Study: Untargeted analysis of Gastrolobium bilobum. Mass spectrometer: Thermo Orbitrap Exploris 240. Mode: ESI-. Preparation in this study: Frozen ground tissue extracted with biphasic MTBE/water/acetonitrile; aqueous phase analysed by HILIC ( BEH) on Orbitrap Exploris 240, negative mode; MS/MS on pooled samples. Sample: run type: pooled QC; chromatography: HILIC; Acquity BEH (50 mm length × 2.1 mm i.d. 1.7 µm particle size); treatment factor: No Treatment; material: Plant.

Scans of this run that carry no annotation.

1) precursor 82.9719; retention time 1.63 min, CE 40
[44.872,21%]
[44.998,34%]
[60.895,21%]
[82.972,100%]

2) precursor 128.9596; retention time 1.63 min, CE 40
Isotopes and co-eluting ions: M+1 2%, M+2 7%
[44.998,100%]
[128.960,3%]

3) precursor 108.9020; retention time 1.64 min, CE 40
[41.766,20%]
[43.775,23%]
[54.148,22%]
[97.766,21%]
[108.902,100%]

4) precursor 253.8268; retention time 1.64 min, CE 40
[202.054,2%]
[202.079,100%]
[202.103,4%]
[203.082,17%]

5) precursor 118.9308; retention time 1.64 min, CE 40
[44.998,100%]
[66.010,32%]
[81.094,27%]
[90.077,24%]
[118.931,46%]

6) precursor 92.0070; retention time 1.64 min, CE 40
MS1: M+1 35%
[42.745,2%]
[44.998,100%]
[46.002,96%]
[51.601,2%]
[71.103,2%]

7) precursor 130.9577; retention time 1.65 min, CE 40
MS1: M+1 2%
[44.998,100%]
[47.002,7%]
[130.957,2%]

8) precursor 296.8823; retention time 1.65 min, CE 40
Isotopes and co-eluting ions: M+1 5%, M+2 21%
[128.960,100%]
[202.079,20%]
[203.082,3%]

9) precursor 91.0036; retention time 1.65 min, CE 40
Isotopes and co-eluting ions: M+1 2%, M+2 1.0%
[44.998,100%]

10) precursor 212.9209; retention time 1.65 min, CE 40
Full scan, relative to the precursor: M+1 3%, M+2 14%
[128.960,89%]
[202.079,100%]
[202.103,3%]
[203.083,18%]

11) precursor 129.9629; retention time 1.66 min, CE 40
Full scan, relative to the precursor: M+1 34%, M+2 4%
[44.998,100%]
[46.002,98%]
[77.909,2%]
[129.963,3%]

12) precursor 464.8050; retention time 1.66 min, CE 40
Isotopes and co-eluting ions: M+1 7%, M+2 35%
[128.960,100%]
[202.079,39%]
[203.083,6%]
[212.921,8%]
[296.883,3%]

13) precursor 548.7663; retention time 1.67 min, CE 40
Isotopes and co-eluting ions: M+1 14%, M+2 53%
[128.960,100%]
[202.079,37%]
[203.083,6%]
[212.921,16%]
[296.882,20%]

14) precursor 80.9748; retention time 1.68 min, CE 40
[48.640,100%]
[49.477,96%]
[58.290,84%]
[62.382,99%]
[65.192,86%]
[66.386,89%]
[71.560,95%]
[80.975,89%]

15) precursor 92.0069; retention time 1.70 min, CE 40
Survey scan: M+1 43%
[44.998,97%]
[46.002,100%]

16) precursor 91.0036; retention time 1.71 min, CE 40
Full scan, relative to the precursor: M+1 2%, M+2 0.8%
[44.998,100%]

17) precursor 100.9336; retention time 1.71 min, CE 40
[52.021,1%]
[69.958,1%]
[94.061,1%]
[100.934,100%]

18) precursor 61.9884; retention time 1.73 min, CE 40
[61.988,100%]

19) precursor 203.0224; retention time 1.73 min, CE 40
[60.962,3%]
[132.045,3%]
[159.032,12%]
[160.040,100%]

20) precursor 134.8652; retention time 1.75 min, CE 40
[66.010,1%]
[134.865,100%]

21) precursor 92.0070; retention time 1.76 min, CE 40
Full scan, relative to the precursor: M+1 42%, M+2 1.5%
[44.998,96%]
[46.002,100%]

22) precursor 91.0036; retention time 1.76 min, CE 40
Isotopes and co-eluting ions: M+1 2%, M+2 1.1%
[44.998,100%]

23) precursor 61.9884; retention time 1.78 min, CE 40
[61.988,100%]

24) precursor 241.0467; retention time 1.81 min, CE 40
[61.988,100%]
[202.079,16%]

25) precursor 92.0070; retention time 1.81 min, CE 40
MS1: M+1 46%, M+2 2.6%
[44.998,100%]
[46.002,97%]

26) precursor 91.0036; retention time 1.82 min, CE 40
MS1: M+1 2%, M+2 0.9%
[44.998,100%]

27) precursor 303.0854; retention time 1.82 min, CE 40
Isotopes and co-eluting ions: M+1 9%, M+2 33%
[157.078,6%]
[202.079,100%]
[202.103,4%]
[203.083,20%]
[303.086,24%]

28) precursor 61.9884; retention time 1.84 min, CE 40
[61.988,100%]

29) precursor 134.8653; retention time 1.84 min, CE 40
[44.998,1%]
[134.865,100%]

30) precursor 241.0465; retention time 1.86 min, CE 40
[61.988,100%]
[202.079,8%]

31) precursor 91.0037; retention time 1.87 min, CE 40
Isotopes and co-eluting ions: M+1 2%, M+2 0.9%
[44.998,100%]

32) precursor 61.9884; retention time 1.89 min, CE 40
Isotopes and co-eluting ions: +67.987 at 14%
[61.988,100%]

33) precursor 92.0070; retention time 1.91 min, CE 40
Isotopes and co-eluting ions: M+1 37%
[44.998,94%]
[46.002,100%]

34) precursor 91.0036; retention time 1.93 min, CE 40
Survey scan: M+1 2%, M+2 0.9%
[44.998,100%]

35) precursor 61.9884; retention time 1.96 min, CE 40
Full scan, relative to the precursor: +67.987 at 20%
[61.988,100%]

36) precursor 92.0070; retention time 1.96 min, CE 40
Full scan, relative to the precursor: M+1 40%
[44.998,100%]
[46.002,99%]

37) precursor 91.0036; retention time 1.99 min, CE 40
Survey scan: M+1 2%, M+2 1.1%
[44.998,100%]

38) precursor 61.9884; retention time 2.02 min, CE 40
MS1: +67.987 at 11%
[61.988,100%]

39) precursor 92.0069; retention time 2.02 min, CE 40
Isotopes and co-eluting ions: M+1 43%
[44.998,100%]
[46.002,100%]

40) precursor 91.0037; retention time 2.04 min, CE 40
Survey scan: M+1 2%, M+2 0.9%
[44.998,100%]

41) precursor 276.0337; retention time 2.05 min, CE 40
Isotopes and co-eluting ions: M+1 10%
[61.988,5%]
[85.030,6%]
[191.056,100%]
[202.079,13%]
[276.034,21%]

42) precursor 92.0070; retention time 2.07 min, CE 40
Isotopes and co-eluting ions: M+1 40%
[44.998,100%]
[46.002,100%]

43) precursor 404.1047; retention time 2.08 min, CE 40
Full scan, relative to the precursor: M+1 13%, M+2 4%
[61.988,100%]

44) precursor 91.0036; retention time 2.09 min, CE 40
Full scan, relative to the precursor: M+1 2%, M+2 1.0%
[44.998,100%]

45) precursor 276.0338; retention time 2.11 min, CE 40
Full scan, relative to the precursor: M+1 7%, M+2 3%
[61.988,4%]
[85.029,7%]
[127.039,2%]
[191.056,100%]
[202.079,18%]
[203.082,3%]
[276.034,22%]

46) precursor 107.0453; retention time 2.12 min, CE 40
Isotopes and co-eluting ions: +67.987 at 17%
[74.016,8%]
[76.031,100%]
[107.045,85%]

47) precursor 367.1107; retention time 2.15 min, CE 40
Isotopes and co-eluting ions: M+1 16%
[72.009,5%]
[85.030,3%]
[89.036,25%]
[115.015,4%]
[132.041,36%]
[174.971,10%]
[175.047,15%]
[191.056,52%]
[202.079,100%]
[203.084,14%]

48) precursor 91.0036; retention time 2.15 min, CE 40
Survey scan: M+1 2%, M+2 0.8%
[44.998,100%]

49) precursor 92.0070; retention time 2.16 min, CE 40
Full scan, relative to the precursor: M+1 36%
[44.998,96%]
[46.002,100%]

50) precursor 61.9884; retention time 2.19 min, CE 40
[61.988,100%]

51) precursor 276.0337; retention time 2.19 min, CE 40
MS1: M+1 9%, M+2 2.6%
[61.988,5%]
[85.029,6%]
[93.034,2%]
[191.056,100%]
[202.079,13%]
[203.084,2%]
[276.034,22%]

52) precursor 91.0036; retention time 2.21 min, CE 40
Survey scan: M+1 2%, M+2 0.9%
[44.998,100%]

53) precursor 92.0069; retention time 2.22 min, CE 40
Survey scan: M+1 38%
[44.998,100%]
[46.002,98%]

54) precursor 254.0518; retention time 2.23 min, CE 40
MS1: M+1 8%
[61.988,66%]
[85.030,4%]
[191.056,100%]
[202.079,58%]
[203.083,9%]

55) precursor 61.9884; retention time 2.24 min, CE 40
[61.988,100%]

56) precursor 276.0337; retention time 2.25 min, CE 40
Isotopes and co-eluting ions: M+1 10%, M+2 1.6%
[61.988,6%]
[85.030,7%]
[191.056,100%]
[202.079,9%]
[276.034,22%]

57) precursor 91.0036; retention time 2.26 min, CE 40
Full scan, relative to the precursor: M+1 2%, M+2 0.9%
[44.998,100%]

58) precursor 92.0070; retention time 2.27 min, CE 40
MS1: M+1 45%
[44.998,92%]
[46.002,100%]

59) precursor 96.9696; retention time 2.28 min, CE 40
[78.959,100%]
[96.970,73%]

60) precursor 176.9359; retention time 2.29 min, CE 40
[78.959,100%]
[158.926,22%]
[176.936,34%]

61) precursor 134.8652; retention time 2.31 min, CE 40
[71.014,1%]
[75.009,2%]
[117.009,2%]
[134.865,100%]

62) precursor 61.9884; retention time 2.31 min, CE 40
[61.988,100%]

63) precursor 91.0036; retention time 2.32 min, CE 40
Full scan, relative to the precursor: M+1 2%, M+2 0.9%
[44.998,100%]

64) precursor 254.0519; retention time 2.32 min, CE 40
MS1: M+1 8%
[61.988,39%]
[85.029,7%]
[191.056,100%]
[202.079,31%]
[203.081,6%]

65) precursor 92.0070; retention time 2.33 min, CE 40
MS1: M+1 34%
[44.998,100%]
[46.002,99%]

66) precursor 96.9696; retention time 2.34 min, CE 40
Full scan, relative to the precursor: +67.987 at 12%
[78.959,100%]
[96.970,82%]

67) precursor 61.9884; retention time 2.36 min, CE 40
[61.988,100%]

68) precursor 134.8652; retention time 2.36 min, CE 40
[134.839,1%]
[134.865,100%]
[134.902,1%]

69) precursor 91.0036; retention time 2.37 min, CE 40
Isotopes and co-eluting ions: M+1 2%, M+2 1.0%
[44.998,100%]

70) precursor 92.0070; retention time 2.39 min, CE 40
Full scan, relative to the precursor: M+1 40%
[44.998,100%]
[46.002,99%]

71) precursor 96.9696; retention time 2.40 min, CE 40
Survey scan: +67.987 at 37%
[78.959,100%]
[96.970,82%]

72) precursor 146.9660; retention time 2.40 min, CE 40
[44.998,3%]
[58.959,13%]
[61.988,100%]
[102.934,11%]
[102.949,18%]
[130.940,9%]
[146.966,7%]

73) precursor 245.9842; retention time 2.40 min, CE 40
[61.988,100%]
[73.271,2%]
[86.483,2%]
[111.381,3%]
[124.634,2%]
[139.292,2%]
[202.079,60%]
[203.082,13%]

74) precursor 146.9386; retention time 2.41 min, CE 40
[58.959,12%]
[61.988,100%]
[102.934,8%]
[102.949,17%]
[130.940,6%]

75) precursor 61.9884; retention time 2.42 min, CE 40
[61.988,100%]

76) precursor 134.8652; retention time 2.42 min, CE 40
[134.838,1%]
[134.844,1%]
[134.865,100%]
[134.887,1%]
[134.903,1%]

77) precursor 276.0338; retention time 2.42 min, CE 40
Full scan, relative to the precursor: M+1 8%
[59.014,2%]
[61.988,7%]
[85.030,6%]
[191.056,100%]
[202.079,39%]
[203.083,6%]
[276.034,20%]

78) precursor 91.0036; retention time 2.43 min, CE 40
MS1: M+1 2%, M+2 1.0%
[44.998,100%]

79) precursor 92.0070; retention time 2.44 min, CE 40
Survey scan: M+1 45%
[44.998,92%]
[46.002,100%]

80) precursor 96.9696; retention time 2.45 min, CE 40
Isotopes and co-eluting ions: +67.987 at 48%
[78.959,100%]
[96.970,81%]

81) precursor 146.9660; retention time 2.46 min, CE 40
[44.998,2%]
[58.959,10%]
[61.988,100%]
[102.935,3%]
[102.949,16%]
[130.940,2%]
[146.966,5%]

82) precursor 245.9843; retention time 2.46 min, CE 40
[61.988,100%]
[202.079,53%]
[203.083,7%]

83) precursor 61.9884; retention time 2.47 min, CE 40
[61.988,100%]

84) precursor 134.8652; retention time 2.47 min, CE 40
[66.010,1%]
[134.865,100%]

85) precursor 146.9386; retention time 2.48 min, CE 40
[44.998,4%]
[58.959,19%]
[61.988,100%]
[102.949,27%]
[130.940,3%]

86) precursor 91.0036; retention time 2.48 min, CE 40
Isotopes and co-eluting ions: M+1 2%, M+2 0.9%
[44.998,100%]

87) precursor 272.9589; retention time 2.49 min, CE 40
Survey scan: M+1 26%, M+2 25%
[70.999,6%]
[86.994,7%]
[102.989,8%]
[114.989,24%]
[130.984,72%]
[158.979,100%]
[202.079,41%]
[203.083,4%]
[216.970,2%]
[272.959,8%]

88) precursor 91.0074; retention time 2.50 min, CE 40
[44.998,85%]
[46.002,100%]

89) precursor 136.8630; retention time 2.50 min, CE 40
[93.035,1%]
[136.863,100%]

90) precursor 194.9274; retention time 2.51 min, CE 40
[96.960,100%]
[194.928,4%]

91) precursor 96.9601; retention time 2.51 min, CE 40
[78.959,2%]
[79.958,1%]
[96.960,100%]

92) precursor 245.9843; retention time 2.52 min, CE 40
[61.988,100%]
[202.079,32%]
[203.083,7%]
[227.050,3%]

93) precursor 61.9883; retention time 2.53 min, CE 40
[61.988,100%]

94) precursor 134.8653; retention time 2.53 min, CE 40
[134.838,1%]
[134.865,100%]
[134.903,1%]

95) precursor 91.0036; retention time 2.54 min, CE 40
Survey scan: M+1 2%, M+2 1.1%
[44.998,100%]

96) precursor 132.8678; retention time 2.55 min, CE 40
[68.996,1%]
[71.014,2%]
[112.985,1%]
[115.004,5%]
[132.868,100%]

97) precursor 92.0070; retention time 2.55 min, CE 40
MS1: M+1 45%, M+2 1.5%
[44.998,82%]
[46.002,100%]

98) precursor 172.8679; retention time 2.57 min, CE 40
[128.878,100%]
[172.868,6%]

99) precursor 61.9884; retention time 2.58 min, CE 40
[61.988,100%]

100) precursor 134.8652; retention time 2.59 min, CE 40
[66.010,1%]
[90.925,1%]
[134.865,100%]
